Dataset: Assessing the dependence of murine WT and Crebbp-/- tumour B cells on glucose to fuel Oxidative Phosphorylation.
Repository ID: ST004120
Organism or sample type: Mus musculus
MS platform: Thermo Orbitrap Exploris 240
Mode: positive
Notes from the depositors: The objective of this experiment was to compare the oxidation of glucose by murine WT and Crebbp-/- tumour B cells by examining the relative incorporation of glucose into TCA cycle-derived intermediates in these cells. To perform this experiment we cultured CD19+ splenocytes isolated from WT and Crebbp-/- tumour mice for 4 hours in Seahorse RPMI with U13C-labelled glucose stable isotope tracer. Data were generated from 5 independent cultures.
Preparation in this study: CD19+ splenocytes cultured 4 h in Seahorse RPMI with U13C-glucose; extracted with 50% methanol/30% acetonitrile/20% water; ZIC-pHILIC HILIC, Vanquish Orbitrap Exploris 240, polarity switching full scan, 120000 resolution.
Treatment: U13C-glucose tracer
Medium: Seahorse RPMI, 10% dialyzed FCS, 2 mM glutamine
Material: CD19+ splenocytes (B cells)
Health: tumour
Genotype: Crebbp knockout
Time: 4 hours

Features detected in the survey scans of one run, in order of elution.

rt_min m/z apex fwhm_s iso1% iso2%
10.00 612.182 5.7e4 92 - -
10.00 201.112 5.7e4 42 - -
10.00 511.013 5.6e4 35 - -
10.00 534.989 5.3e4 42 - -
10.02 529.985 2.4e5 49 - -
10.02 535.002 1.4e5 38 - -
10.02 512.017 7.1e4 24 - -
10.04 100.077 1.1e5 8 - -
10.04 605.980 6.0e4 22 - -
10.05 559.158 1.5e5 85 25 -
10.05 314.179 5.6e4 30 - -
10.07 513.020 5.5e5 38 - -
10.07 570.999 7.9e4 36 - -
10.07 719.091 7.7e4 30 - -
10.08 161.107 5.3e5 13 - -
10.10 212.139 7.8e4 10 - -
10.11 291.082 1.2e5 7 - -
10.11 198.622 9.4e4 58 - -
10.13 404.026 2.4e5 20 10 -
10.13 529.973 1.1e5 30 - -
10.13 426.007 6.9e4 17 - -
10.13 409.042 5.9e4 24 - -
10.14 212.089 5.5e5 32 - -
10.14 212.089 4.8e5 34 - -
10.14 265.112 1.8e5 19 - -
10.14 199.128 1.0e5 26 - -
10.16 206.117 8.9e4 53 - -
10.18 275.935 8.4e4 127 - -
10.18 238.038 5.5e4 7 - -
10.19 228.123 1.2e5 206 - -
10.19 746.099 9.8e4 8 - -
10.21 194.085 1.1e6 12 - -
10.21 288.144 9.2e4 118 - -
10.22 224.128 8.0e4 273 - -
10.22 262.144 6.0e4 31 - -
10.24 444.032 5.8e4 8 - -
10.24 182.085 5.7e4 12 - -
10.25 397.165 5.5e4 15 - -
10.27 613.160 1.3e5 10 29 -
10.27 100.077 1.2e5 4 - -
